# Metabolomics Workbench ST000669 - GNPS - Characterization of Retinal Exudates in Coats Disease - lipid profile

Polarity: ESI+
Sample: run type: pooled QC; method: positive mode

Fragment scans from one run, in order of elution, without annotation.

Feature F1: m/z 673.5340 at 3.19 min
strong (>30%): 329.2422 673.5340
medium (5-30%): 367.2813 613.4980 389.2612 548.0300 631.4987
weak (<5%): 578.0713 613.4085 560.0593

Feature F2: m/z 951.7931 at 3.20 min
strong (>30%): 667.5172
medium (5-30%): 951.7843 607.4932 891.7679 323.2262
weak (<5%): 309.2115 383.2454 341.2378

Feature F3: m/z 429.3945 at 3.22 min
strong (>30%): 394.3779 309.2466 383.3378 328.2208 376.3578 165.0912 281.2445 412.3734 369.2736 369.2993
medium (5-30%): 412.3168 412.1772 411.3845 338.1964 299.2559 312.2961 245.2333 121.1044 145.0128 123.1212 59.0626 411.3272 387.2871 137.1001 263.2386 411.3387 369.1997 358.3464 107.0899 327.2131 317.1353 177.0422 232.2117 399.0383 83.0874 218.1945

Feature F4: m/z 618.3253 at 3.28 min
strong (>30%): 618.3285
weak (<5%): 88.1114 531.2789 454.1796 601.3365 559.1799

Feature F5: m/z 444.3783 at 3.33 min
strong (>30%): 444.3759 59.0624 324.2281
medium (5-30%): 323.2281 310.2142 384.2437 342.2428
weak (<5%): 384.2596 341.2339 402.2672 309.2146 315.1983 342.2267 409.3651 100.1124 323.2047 381.3749

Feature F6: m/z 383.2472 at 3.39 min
strong (>30%): 323.2254
medium (5-30%): 341.2341
weak (<5%): 324.2337 359.2386 322.9937

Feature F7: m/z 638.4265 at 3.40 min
strong (>30%): 638.4227
medium (5-30%): 59.0623 582.2878
weak (<5%): 621.3107 581.2514 165.0296 354.1907 578.1651 353.1821 582.2266 582.2493 297.1204 393.0860 578.2032 297.1281 636.3154 147.1169 581.2881

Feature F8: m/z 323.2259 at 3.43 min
strong (>30%): 323.2248
medium (5-30%): 262.9792
weak (<5%): 104.9955 159.0371 219.0594 158.9969 98.9768 219.0889 305.2935

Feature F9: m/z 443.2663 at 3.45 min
strong (>30%): 323.2268 383.2485
medium (5-30%): 341.2407 327.2281 338.9997 309.2040
weak (<5%): 324.2268 341.2261 236.9372 339.0150 383.2901 382.9752

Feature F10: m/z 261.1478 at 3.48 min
strong (>30%): 98.9757 159.9968 141.0042 140.0009 99.9797
medium (5-30%): 158.9984 201.0268 160.0388 159.0376 56.9661 116.9861 177.0101 159.0189 201.0679
weak (<5%): 200.0575 178.0453 200.0126

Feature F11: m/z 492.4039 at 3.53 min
strong (>30%): 102.1278 492.4030
medium (5-30%): 475.2947 363.1718 433.2693 419.2328 163.0146 251.0444 307.1090
weak (<5%): 86.0967 125.0002 181.0217

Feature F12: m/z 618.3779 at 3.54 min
strong (>30%): 618.3759
medium (5-30%): 88.1126
weak (<5%): 559.1726 119.0859 228.2672 583.3961 531.2865 338.2444 337.2302 264.2687 531.2642 497.9292

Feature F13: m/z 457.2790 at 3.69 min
strong (>30%): 397.2875 457.2815 323.2235
medium (5-30%): 415.3033 337.2422 341.2370 173.0423 285.1590 416.2759 305.2415 285.1685 155.0315 401.2137 415.2766 355.2514 440.2715
weak (<5%): 303.1768 180.9792 303.2301 345.1632 401.2289 59.0622 88.1141 438.9126 404.3947

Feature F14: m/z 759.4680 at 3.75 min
strong (>30%): 759.4648 219.1740 524.2745
medium (5-30%): 468.2093 217.1554 184.0739 306.1075 630.3209 220.0947
weak (<5%): 686.3875 564.3455 742.4587 655.4243 742.4209 630.2786 346.1781 163.1115 429.0928 686.3621 161.0964 678.7714 653.3663 503.1083 203.1436 185.0768 413.2612 699.3865 260.1563 59.0617 341.0113 574.2484 88.1136

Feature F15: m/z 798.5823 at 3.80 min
strong (>30%): 391.2840
medium (5-30%): 149.0232 798.5705 279.1584 167.0340
weak (<5%): 261.1478 408.3096 113.1324

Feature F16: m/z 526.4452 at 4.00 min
strong (>30%): 526.4407 88.1136
medium (5-30%): 327.1975 473.4229 413.2702 509.4069
weak (<5%): 509.4626 133.0895 89.0612 509.4286 491.4464 413.2399 404.2348

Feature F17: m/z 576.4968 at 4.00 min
strong (>30%): 559.4697 576.4926 279.2320
medium (5-30%): 541.4611 523.4551
weak (<5%): 375.3159 447.3447 223.1689 243.2098 523.4285 173.1332 137.1323 123.1157 81.0697 195.1340 333.2849

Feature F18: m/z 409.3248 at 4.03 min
strong (>30%): 149.0231 392.2870 150.0265
medium (5-30%): 167.0337 409.3289 280.1625 168.0372
weak (<5%): 279.1600 262.1507 71.0868 113.1320 57.0726

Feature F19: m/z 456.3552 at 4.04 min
strong (>30%): 415.2704 439.3411 351.3233 333.3167
medium (5-30%): 414.2682 279.2322 396.2942 315.3065 439.3760 361.3086 245.2265 379.3158 281.2473 127.0761 414.2989 421.3458 395.3516 439.3947 421.3714 439.2929 177.1599 358.9542 383.2764 172.0404 355.2322
weak (<5%): 189.1674 284.1648 421.3109 299.2455 147.1135 95.0862 356.9703 256.9633 151.0762 403.3537 297.2383

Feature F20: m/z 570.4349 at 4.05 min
strong (>30%): 570.4339 177.0905
medium (5-30%): 489.4606 517.4596 371.2061 553.4850 535.4778 507.4809 133.0662
weak (<5%): 535.4503 255.2295 471.4486 281.2465 459.0240 133.0852 553.3995

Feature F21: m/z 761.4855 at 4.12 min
strong (>30%): 761.4786 219.1740
medium (5-30%): 744.4515 179.1061
weak (<5%): 688.3965 184.0729 203.1436 632.3286

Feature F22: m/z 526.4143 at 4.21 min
strong (>30%): 526.4133 177.0909
medium (5-30%): 327.1801 133.0660 509.3883 413.2631
weak (<5%): 88.1142 491.4503 473.4260 133.0852 509.4710 509.3054 477.3815

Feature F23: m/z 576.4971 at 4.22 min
strong (>30%): 559.4708 576.4933 279.2318
medium (5-30%): 541.4613 523.4438
weak (<5%): 447.3471 375.3242 137.1309 261.2181 223.1711 417.3647 439.4362 209.1524 305.2466 173.1324 81.0717 558.4694 95.0857 461.3602 403.3515

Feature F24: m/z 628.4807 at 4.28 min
strong (>30%): 628.4761 177.0906
medium (5-30%): 611.4303 415.2306
weak (<5%): 355.0694 371.0995 133.0648 281.0519 223.0632 119.0859 341.0191 267.0020 133.0858 445.1180 485.3507

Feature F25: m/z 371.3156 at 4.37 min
strong (>30%): 371.3102 129.0526 259.1927 59.0624 147.0664 312.3260
medium (5-30%): 111.0439 241.1753 354.3486 330.3329 101.0605 354.3341 355.0711 313.3312
weak (<5%): 241.1826 129.0733 292.8838 81.0713 161.0955 55.0543 71.0955

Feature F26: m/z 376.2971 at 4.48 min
strong (>30%): 376.2930
medium (5-30%): 256.9626 374.2737 341.3086
weak (<5%): 316.0137 359.3122 359.3309 341.2851 335.3069 274.9668 123.1154 315.9946

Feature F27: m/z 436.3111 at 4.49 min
strong (>30%): 436.3078 376.2878
medium (5-30%): 394.2993 374.2749
weak (<5%): 149.0223 419.3089 98.9764 392.2866 391.2765

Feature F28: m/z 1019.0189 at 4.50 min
strong (>30%): 344.3493 681.6800
medium (5-30%): 1019.0092
weak (<5%): 343.3476

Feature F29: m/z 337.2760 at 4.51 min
strong (>30%): 279.0898 337.2779 59.0643 301.2901
medium (5-30%): 59.0676 320.3161 258.9697 109.0972 216.9528 320.2340 268.2672 214.9541 201.0466

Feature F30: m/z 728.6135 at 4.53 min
strong (>30%): 391.2839 149.0235
medium (5-30%): 279.1586 167.0343 261.1488
weak (<5%): 113.1322 728.6175

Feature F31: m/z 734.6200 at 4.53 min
strong (>30%): 397.2916 734.6278
medium (5-30%): 415.3015 285.1654 397.3983 396.3924 184.0726
weak (<5%): 173.0420 59.0624

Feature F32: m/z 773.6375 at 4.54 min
strong (>30%): 436.3100 773.6422
medium (5-30%): 376.2923
weak (<5%): 436.4130 435.4017 184.0746 419.3173 454.3257 394.3010 435.3836

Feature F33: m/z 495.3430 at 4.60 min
strong (>30%): 436.3104 376.2900
medium (5-30%): 413.2686 495.3452
weak (<5%): 268.8780 439.1529 394.3051 312.8720 377.2999 158.0155 435.4015

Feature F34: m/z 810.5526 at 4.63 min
strong (>30%): 338.3415
medium (5-30%): 417.1594 473.3175 754.4818 417.2551 321.3148 184.0742
weak (<5%): 394.4044 361.1827

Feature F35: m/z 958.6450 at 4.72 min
strong (>30%): 621.3066 958.6379
medium (5-30%): 565.2464 509.1841
weak (<5%): 335.1771

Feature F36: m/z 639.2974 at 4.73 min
strong (>30%): 622.3079 566.2478 510.1857
medium (5-30%): 509.1837 454.1252 336.1812 565.2474 453.1218 621.3093 335.1775 279.1146 223.0516 280.1181 272.2089
weak (<5%): 271.2055 224.0554 215.1430

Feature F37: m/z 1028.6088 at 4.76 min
strong (>30%): 621.3081 638.3344
medium (5-30%): 1028.6069 565.2466
weak (<5%): 509.1830 391.2823

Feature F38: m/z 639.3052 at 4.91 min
strong (>30%): 622.3102
medium (5-30%): 510.1882 566.2504 509.1849 454.1267 336.1815
weak (<5%): 565.2477 453.1228 621.3097 279.1154 223.0526 335.1779 280.1188 272.2099 271.2063 224.0561

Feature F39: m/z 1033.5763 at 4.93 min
strong (>30%): 1033.5643 643.2905 413.2658

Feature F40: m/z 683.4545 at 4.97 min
strong (>30%): 683.4589
medium (5-30%): 623.3112 622.3119 59.0623 643.2878
weak (<5%): 511.1954 510.1851 567.2516 500.4503 621.3117 335.1747 509.1929 610.2758 623.4387 624.4397 566.2343 455.1281 567.2244 663.2515 454.1344 271.2083 280.1152 566.2614 454.1168 581.2958 624.4042 565.2364 666.3410 279.1090 624.3326 621.3314 223.0460
